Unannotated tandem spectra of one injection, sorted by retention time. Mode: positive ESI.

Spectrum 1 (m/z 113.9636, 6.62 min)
71.029;1000,80.035;365,91.001;121,90.001;106,72.937;97
99.006;87,90.948;56,100.024;51,100.006;49,69.045;31
62.024;21,108.958;20

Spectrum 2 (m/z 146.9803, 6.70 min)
123.964;1000,124.015;276,64.928;191,105.954;69,146.980;65
142.026;61,84.960;34,122.019;32,92.018;31,102.989;24

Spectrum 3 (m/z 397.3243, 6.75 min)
379.314;1000,397.324;183,380.317;163

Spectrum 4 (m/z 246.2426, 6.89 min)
246.243;1000,176.972;464,124.087;339,128.951;226,146.961;178
194.983;144,204.968;64,132.982;59,88.969;49,224.804;38
114.971;37,88.076;34

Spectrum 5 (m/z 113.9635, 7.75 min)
71.029;1000,80.035;327,90.001;157,99.006;152,91.001;125
100.006;89,100.024;59,72.937;48,69.045;31,96.081;30
59.061;28,62.024;25,90.948;22

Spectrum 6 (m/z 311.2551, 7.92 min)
311.254;1000,231.051;77,266.257;75

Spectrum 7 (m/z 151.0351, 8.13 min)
88.004;1000,97.009;843,111.020;240,115.964;193,87.004;185
133.974;148,128.019;134,138.980;93,106.015;72,78.999;62
110.071;62,113.964;57,109.076;55,67.935;51,100.024;51
134.071;48,96.009;48,69.045;43

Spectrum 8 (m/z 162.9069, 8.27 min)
122.071;1000,105.033;933,84.959;911,139.982;726,123.079;340
121.076;306,116.965;254,136.088;248,113.964;221,135.092;211
100.025;206,102.971;205,140.081;198,142.092;181,91.929;179
63.976;150

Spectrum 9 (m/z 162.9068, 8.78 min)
123.079;1000,122.071;871,105.033;816,121.076;454,146.071;454
136.087;406,139.981;291,131.974;287,143.883;247,84.103;207
73.016;175

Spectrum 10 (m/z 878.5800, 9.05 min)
184.073;1000,146.982;523,86.096;313,810.594;58,185.076;55
627.536;43,95.086;41,709.789;38,786.115;37,270.730;35
259.940;34,415.678;34,58.976;31,109.994;30

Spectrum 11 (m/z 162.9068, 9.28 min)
122.071;1000,123.079;486,121.076;434,136.087;369,122.084;147
145.075;137,146.070;114,135.092;104,140.082;104,113.963;88
150.002;77

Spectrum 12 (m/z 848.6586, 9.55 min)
184.073;1000,86.096;205,146.982;129,653.272;42,306.362;37
125.000;36,489.580;35,229.129;29,100.891;28

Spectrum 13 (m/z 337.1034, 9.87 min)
337.104;1000,184.889;148,80.948;109,90.977;75,51.006;62
52.045;48

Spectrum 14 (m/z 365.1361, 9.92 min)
365.135;1000,80.948;238,129.987;111,90.977;80,165.021;60
163.159;54

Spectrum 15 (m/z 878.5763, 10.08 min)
184.073;1000,146.982;489,86.096;218,627.534;78,810.597;52
95.085;44,357.062;40,393.281;39,308.154;39,90.935;38
395.075;38,668.904;36,233.913;34,57.973;29

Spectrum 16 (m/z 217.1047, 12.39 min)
217.105;1000,176.118;65,182.990;50,99.029;48,90.977;42

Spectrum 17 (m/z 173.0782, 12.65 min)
173.079;1000,100.112;47,113.071;42,130.061;41,72.045;37
78.109;25

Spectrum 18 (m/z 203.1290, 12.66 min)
203.131;1000,162.102;260,186.103;249,121.076;111,187.098;97
161.082;82,185.108;70,123.138;57,79.040;50

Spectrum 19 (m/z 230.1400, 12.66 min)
230.142;1000,211.126;205,148.087;187,189.114;185,165.963;173
149.071;82,121.973;63,188.117;53,204.766;50,120.965;50
107.060;49,101.098;43

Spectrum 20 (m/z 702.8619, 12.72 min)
226.952;1000,90.977;551,158.964;538,362.926;126,294.938;39

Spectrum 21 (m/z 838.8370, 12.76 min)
226.952;1000,158.964;468,90.977;399,362.927;202,430.915;109
146.982;50,294.939;43,86.096;37

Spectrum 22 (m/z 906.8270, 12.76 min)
226.952;1000,158.964;482,90.977;387,362.927;202,430.914;129
294.937;36,286.990;25,146.982;21

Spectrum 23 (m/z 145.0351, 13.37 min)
84.960;1000,122.019;965,121.966;637,102.970;302,120.981;181
62.929;117,97.008;88,103.955;53,56.965;41,118.968;34
116.972;27,85.963;25,138.991;24,145.035;21

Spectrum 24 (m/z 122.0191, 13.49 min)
79.018;1000,88.023;987,122.019;426,56.965;286,97.008;113
70.013;91,97.028;66,84.960;54,62.929;37,99.003;21

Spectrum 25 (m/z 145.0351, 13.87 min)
84.960;1000,122.019;838,102.970;287,120.981;198,121.966;188
97.008;74,56.965;41,62.929;36,138.992;26,118.967;22

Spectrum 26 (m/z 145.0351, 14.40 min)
84.960;1000,122.019;831,102.970;289,120.981;188,121.966;160
97.008;80,56.965;37,62.929;27,138.991;26,85.963;23

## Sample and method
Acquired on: Q Exactive
Sample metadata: method: Kinetex 1.3 um C18; run type: blank
Dataset: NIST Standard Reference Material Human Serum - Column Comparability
